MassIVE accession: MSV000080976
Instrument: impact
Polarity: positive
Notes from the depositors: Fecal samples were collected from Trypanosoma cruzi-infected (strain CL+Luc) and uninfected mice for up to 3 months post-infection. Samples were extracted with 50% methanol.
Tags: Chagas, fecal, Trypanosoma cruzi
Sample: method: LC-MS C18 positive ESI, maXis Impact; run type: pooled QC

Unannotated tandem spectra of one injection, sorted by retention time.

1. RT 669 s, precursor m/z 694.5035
Intense (above 33% of base peak):
117.093,402.258,409.267,431.276,447.289,460.299,467.308,489.318,496.330,547.359,691.968,692.213,692.463,692.713,692.964
Moderate (8-33%):
380.248,389.248,433.272,438.284,518.339,518.844,525.353

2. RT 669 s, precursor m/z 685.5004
Intense (above 33% of base peak):
389.254,409.266,682.128,682.201,682.460,682.795
Moderate (8-33%):
117.093,438.287,438.786,447.297,467.307,496.329,505.330,525.349,554.372,667.453,667.787,679.457,681.951,682.698,682.952,683.134

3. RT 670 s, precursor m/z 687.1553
Intense (above 33% of base peak):
380.245,389.251,409.267,438.290,447.291,467.307,496.329,505.333,563.375,621.411,679.457,685.450
Moderate (8-33%):
117.093,313.199,351.226,371.240,409.768,438.787,525.349,554.371,667.453,667.785

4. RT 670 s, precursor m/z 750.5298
Intense (above 33% of base peak):
117.094,438.285,447.290,475.304,686.798,687.134,687.473,701.474,701.812,702.146,702.484,731.163,747.006,747.266,747.512
Moderate (8-33%):
417.268,504.324,505.333,533.346,562.358,607.400,707.731

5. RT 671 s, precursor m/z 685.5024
Intense (above 33% of base peak):
389.249,409.268,438.286,438.789,447.290,467.307,467.808,496.328,505.336,525.349,563.376,621.414,679.457,681.952,682.206,682.460,682.697,682.799
Moderate (8-33%):
117.092,409.768,496.826,682.130

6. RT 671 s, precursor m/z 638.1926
Intense (above 33% of base peak):
190.904,395.260,634.928,635.165

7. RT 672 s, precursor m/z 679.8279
Intense (above 33% of base peak):
117.094,380.246,389.251,409.266,409.767,438.290,438.789,447.290,467.308,467.810,496.328,496.828,505.335,525.349
Moderate (8-33%):
175.136,351.225,380.749,554.372,563.375,621.416,677.447,677.706

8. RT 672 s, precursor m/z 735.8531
Intense (above 33% of base peak):
686.799,687.138,687.465,716.153,716.481,716.817
Moderate (8-33%):
132.102,395.259,409.268,424.273,438.287,447.286,453.289,467.307,511.832,679.462,687.802,717.155,718.970,732.827,733.165,733.504

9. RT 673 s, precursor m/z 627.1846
Intense (above 33% of base peak):
624.444,624.955,625.446

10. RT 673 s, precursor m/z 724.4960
Intense (above 33% of base peak):
701.476,701.810,702.144,721.158,721.492
Moderate (8-33%):
702.481,702.813,720.824,721.823
Faint (below 8%):
132.104,226.951,424.270,685.951,686.795,687.137,687.464,703.144,707.723,707.970,708.212,722.153,724.496

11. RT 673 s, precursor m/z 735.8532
Intense (above 33% of base peak):
686.800,687.135,687.476,687.801,716.484
Moderate (8-33%):
117.094,175.132,395.251,409.764,419.264,453.287,453.794,467.312,482.814,496.330,505.325,540.350,621.409,696.949,716.157,716.826,732.845

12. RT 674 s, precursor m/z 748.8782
Intense (above 33% of base peak):
117.093,388.242,389.249,409.260,446.290,447.293,467.305,467.806,475.806,504.323,505.331,686.801,687.128,687.470,701.476,745.168,745.500,745.829,746.172,746.504,746.751,747.004

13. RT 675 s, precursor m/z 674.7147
Intense (above 33% of base peak):
108.089,117.095,137.109,157.128,175.134,313.198,331.210,380.242,389.247,409.265,438.286,447.291,467.310,496.329,505.335,525.345,554.374,563.374,621.412,671.189,671.448,671.700

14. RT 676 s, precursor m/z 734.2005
Intense (above 33% of base peak):
686.800,687.131,687.466,730.825,731.496
Moderate (8-33%):
117.094,175.134,186.126,380.245,409.265,419.256,438.292,447.290,453.795,467.306,467.811,505.328,525.350,621.416,687.810,714.485,731.153

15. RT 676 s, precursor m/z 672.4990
Intense (above 33% of base peak):
117.093,175.132,447.293,563.377,670.450,670.939
Moderate (8-33%):
87.047,89.064,108.089,115.079,215.160,233.177,291.218,389.247,505.331,621.416,655.943,669.454,669.948,670.199,670.690,670.751

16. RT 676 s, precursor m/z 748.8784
Intense (above 33% of base peak):
417.264,446.287,504.328,679.459,686.800,687.135,745.169,745.507,745.840,746.504,746.762,747.008
Moderate (8-33%):
175.133,389.252,409.264,447.287,467.309,475.304,687.465,701.475,701.803,746.159

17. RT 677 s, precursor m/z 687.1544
Intense (above 33% of base peak):
389.251,409.266,438.287,447.290,467.308,496.329,679.457,685.453
Moderate (8-33%):
117.094,380.244,505.331,525.351,563.374,621.413

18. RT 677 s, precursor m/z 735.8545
Intense (above 33% of base peak):
380.247,409.267,424.274,438.288,467.308,482.314,482.815,496.329,511.334,525.347,621.419,686.798,687.140,687.472,687.804,733.231,733.489
Moderate (8-33%):
157.124,424.774,679.455,709.469,733.745

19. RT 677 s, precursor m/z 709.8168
Intense (above 33% of base peak):
686.800,687.135,687.470,687.804
Moderate (8-33%):
688.143,706.146,706.482,706.817,707.149,707.464,707.715,707.970
Faint (below 8%):
686.972,688.476,692.212,706.227,706.735,706.978,707.820,708.216

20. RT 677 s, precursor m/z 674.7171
Intense (above 33% of base peak):
87.046,108.088,117.096,157.125,175.134,186.127,351.227,371.240,380.249,389.251,409.268,438.285,447.293,467.311,467.810,487.326,505.334,525.344,563.375,621.413
Moderate (8-33%):
496.311,671.449

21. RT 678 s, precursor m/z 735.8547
Intense (above 33% of base peak):
117.095,172.109,380.246,395.255,419.260,424.274,447.288,453.290,453.796,467.308,477.306,540.358,563.377,686.797,687.132,687.470,732.984,733.237,733.488,733.735

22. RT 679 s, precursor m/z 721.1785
Intense (above 33% of base peak):
447.289,701.479,701.815,702.139,703.223,717.482,718.477,718.706,718.976
Moderate (8-33%):
175.139,313.199,409.262,489.326,496.324,505.330,685.702,686.794,702.490,703.472,717.735,719.216,719.476

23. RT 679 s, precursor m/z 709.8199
Intense (above 33% of base peak):
686.801,687.134,687.471,706.150,706.481,706.818
Moderate (8-33%):
687.803,688.138,707.152,707.474,707.717,707.965
Faint (below 8%):
688.476,692.211,692.462,696.709,696.960,706.236,706.734,706.988,707.815,708.211

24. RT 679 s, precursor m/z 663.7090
Intense (above 33% of base peak):
660.181,660.428,660.690,661.424
Moderate (8-33%):
226.952,405.247,439.777,497.329,504.833,511.328,548.356,568.375,644.949

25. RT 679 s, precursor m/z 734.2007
Intense (above 33% of base peak):
380.245,409.271,424.274,447.286,453.288,482.311,505.335,511.335,563.372,569.879,621.416,679.451,686.804,687.134,687.474,730.820,731.166
Moderate (8-33%):
175.133,419.260,467.306,496.329,511.836

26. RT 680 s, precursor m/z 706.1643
Intense (above 33% of base peak):
686.801,687.136,687.469,703.224,703.477
Moderate (8-33%):
687.805,702.479,702.818,702.968,703.724,703.974
Faint (below 8%):
409.263,438.282,685.703,685.943,686.207,686.701,688.143,692.225,701.812,703.148,704.214

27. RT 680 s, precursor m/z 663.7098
Intense (above 33% of base peak):
158.964,226.955,403.245,410.252,436.294,453.288,482.300,496.324,542.355,554.366,621.415,660.180,660.426,660.947,661.430,661.484

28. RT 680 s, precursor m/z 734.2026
Intense (above 33% of base peak):
117.094,389.249,395.255,438.289,453.295,482.311,482.818,496.325,679.455,686.811,687.140,687.466,687.812
Moderate (8-33%):
186.127,409.266,424.275,431.280,447.293,467.304,569.382,651.428,732.162

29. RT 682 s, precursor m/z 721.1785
Intense (above 33% of base peak):
117.092,313.195,389.251,402.257,409.267,431.283,438.285,447.290,460.303,489.316,496.331,518.345,547.363,549.357,621.416,701.478,701.810,717.973,718.479,718.982,719.226,719.496

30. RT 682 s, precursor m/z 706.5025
Intense (above 33% of base peak):
686.800,687.135,687.468,703.225,703.472
Moderate (8-33%):
380.244,409.264,467.305,505.336,687.803,688.137,692.469,702.971,703.727,703.980,704.226
Faint (below 8%):
429.284,447.288,621.413,685.945,692.223,703.147

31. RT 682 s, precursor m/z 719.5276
Intense (above 33% of base peak):
117.093,380.248,402.260,409.269,431.278,431.783,438.284,438.794,460.298,467.306,496.329,505.334,525.349,563.373,716.152,716.475,716.822,716.988,717.239,717.491,717.736,717.980

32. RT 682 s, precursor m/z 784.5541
Intense (above 33% of base peak):
170.035,226.954,504.325,687.473,720.835,721.157,721.478,735.502,735.829,736.171,736.507,765.521
Moderate (8-33%):
99.084,381.237,431.288,439.277,584.374,686.806,706.492,737.507,765.175,782.546

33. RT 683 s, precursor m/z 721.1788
Intense (above 33% of base peak):
389.251,402.259,409.265,431.280,438.287,447.292,460.301,467.310,467.811,489.322,496.328,505.340,525.352,547.369,554.374,563.370,665.440,718.721

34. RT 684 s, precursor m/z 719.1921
Intense (above 33% of base peak):
117.095,389.251,409.271,431.278,438.291,438.789,460.297,460.804,467.308,489.322,496.326,505.336,547.363,563.368,665.440,703.227,703.474,716.153,716.479,716.822,717.239,717.495

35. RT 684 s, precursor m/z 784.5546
Intense (above 33% of base peak):
467.311,706.146,706.478,707.150,720.825,721.165,735.502,735.836,736.177,782.888
Moderate (8-33%):
99.084,381.234,402.252,410.260,438.281,439.289,525.351,555.366,661.463,687.131,691.471,736.504

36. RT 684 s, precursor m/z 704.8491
Intense (above 33% of base peak):
686.807,701.476,701.814,702.147,702.482,702.969,703.224
Moderate (8-33%):
175.136,351.225,380.247,389.252,409.267,438.290,447.292,467.309,496.334,505.331,525.346,554.873,621.412,685.709,687.135

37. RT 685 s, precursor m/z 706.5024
Intense (above 33% of base peak):
380.246,409.267,438.285,447.294,467.304,525.352,554.370,679.462,686.802,687.136,687.468,702.972,703.223,703.470,703.727
Moderate (8-33%):
117.094,389.249,409.767,438.788,496.332,505.334,687.803

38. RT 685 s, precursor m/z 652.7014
Intense (above 33% of base peak):
133.087,176.070,359.223,395.250,475.302,511.341,649.425,649.696,650.416

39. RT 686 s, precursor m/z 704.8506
Intense (above 33% of base peak):
409.267,467.310,686.806,701.476,701.815,702.146,702.485,702.975,703.225
Moderate (8-33%):
117.093,380.245,389.248,438.287,438.792,447.295,496.331,496.832,505.335,563.378,621.420,679.460,685.952

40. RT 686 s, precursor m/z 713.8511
Intense (above 33% of base peak):
710.968,711.219,711.474,711.720,711.971
Moderate (8-33%):
117.094,373.235,375.240,389.247,402.259,409.266,431.277,438.292,447.291,460.300,467.309,489.321,496.326,547.361,576.381,687.471,711.807

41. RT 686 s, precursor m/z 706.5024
Intense (above 33% of base peak):
117.094,380.245,389.250,409.267,438.289,447.293,467.307,467.810,496.328,496.829,505.333,525.353,554.367,563.371,621.414,679.455,686.802,687.134,687.467,703.224,703.472,703.724

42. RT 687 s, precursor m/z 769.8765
Intense (above 33% of base peak):
706.482,720.825,721.163
Moderate (8-33%):
388.243,417.264,438.285,447.292,482.320,496.330,504.323,532.356,533.346,569.377,583.389,706.138,706.815,707.151,721.491,739.500,750.513,755.510

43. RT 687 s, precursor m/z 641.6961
Intense (above 33% of base peak):
417.776,447.301,638.419,638.763,639.421

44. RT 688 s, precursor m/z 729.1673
Intense (above 33% of base peak):
706.151,706.484,706.817,707.154
Moderate (8-33%):
707.491
Faint (below 8%):
686.805,706.001,706.331,706.400,707.822,710.966,711.224,711.471,711.722,725.493,726.146,726.490,726.819,727.145

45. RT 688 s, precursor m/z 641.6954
Intense (above 33% of base peak):
417.271,497.814,638.185,638.777,638.880

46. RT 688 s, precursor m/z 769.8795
Intense (above 33% of base peak):
467.316,706.154,706.481,706.818,720.812,721.160,721.487
Moderate (8-33%):
186.125,361.229,402.264,415.276,417.263,438.280,446.282,447.293,496.831,504.335,511.331,707.158,737.497,755.182,767.527

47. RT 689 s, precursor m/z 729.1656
Intense (above 33% of base peak):
706.149,706.483,706.818
Moderate (8-33%):
707.153,707.486
Faint (below 8%):
707.827,708.163,710.972,711.227,711.469,725.498,726.158,726.817

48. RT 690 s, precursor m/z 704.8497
Intense (above 33% of base peak):
117.094,313.201,351.224,371.240,380.245,389.250,409.269,438.287,438.788,447.292,467.310,467.810,496.332,505.336,525.350,554.368,563.376,583.395,621.418,679.456,702.975,703.222

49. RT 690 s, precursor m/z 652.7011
Intense (above 33% of base peak):
226.952,409.263,496.331,525.351,547.861,554.370,649.420,650.422,651.079

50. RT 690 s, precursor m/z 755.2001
Intense (above 33% of base peak):
706.150,706.481,706.823
Moderate (8-33%):
132.105,409.266,467.308,483.317,511.343,540.356,679.450,707.158,707.488,710.962,735.488,735.836,736.176,737.486,739.744,752.163,752.517,752.849,753.520

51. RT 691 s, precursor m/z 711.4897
Intense (above 33% of base peak):
707.822,708.154
Moderate (8-33%):
431.281,687.137,707.155,707.490,708.491,709.738
Faint (below 8%):
380.247,438.283,447.294,460.304,467.313,489.317,496.329,525.349,547.868,691.966,692.223,692.471,707.740,709.483

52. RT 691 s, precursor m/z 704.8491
Intense (above 33% of base peak):
117.094,380.249,389.251,409.265,409.773,438.288,438.791,447.293,467.309,467.811,496.331,496.831,505.333,525.351,525.858,554.373,563.375,621.413,679.460,680.460,702.973,703.225

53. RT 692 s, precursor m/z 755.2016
Intense (above 33% of base peak):
706.154,706.482,706.819
Moderate (8-33%):
99.084,117.095,313.200,389.253,419.260,424.273,447.297,467.813,477.307,540.352,679.459,707.155,711.220,735.843,736.185,737.487,751.503,752.514,753.511

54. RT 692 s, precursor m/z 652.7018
Intense (above 33% of base peak):
467.304,649.417,650.405,650.907

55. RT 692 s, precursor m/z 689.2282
Intense (above 33% of base peak):
686.801,687.136,687.470
Moderate (8-33%):
117.094,685.709,685.953
Faint (below 8%):
87.049,99.084,108.089,133.091,233.174,389.253,447.293,505.339,670.456,674.452,674.969,686.246,686.446

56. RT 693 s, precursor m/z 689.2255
Intense (above 33% of base peak):
686.802,687.137,687.470
Moderate (8-33%):
685.697,685.965,686.203
Faint (below 8%):
87.048,108.092,117.092,175.135,216.923,233.178,403.254,467.306,468.305,669.948,670.198,679.472,685.465

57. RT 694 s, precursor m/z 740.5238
Intense (above 33% of base peak):
720.827,721.157,721.496
Moderate (8-33%):
86.099,132.105,409.273,438.286,467.315,489.323,547.860,700.228,700.463,700.709,706.154,721.821,721.972,722.249,724.992,737.175,737.501,738.507,738.771

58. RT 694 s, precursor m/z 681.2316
Intense (above 33% of base peak):
677.953,678.203,678.453,678.706
Moderate (8-33%):
677.706,678.955,679.205
Faint (below 8%):
435.252,525.355,554.872,663.440,663.689,663.938,666.949,677.465,677.787,678.056,678.353,678.547,678.790,679.458,679.715

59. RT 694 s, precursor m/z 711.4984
Intense (above 33% of base peak):
707.820,708.156
Moderate (8-33%):
692.219,707.151,707.488,708.487,709.484,709.737,709.986
Faint (below 8%):
373.240,402.251,438.290,447.304,460.299,525.349,678.203,687.133,691.963,692.468,699.971,706.816,709.881

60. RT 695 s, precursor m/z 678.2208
Intense (above 33% of base peak):
117.096,674.703,674.948,675.205
Moderate (8-33%):
381.246,424.277,497.311,525.347,569.370,663.440,664.190,675.354,675.437,676.148,676.467
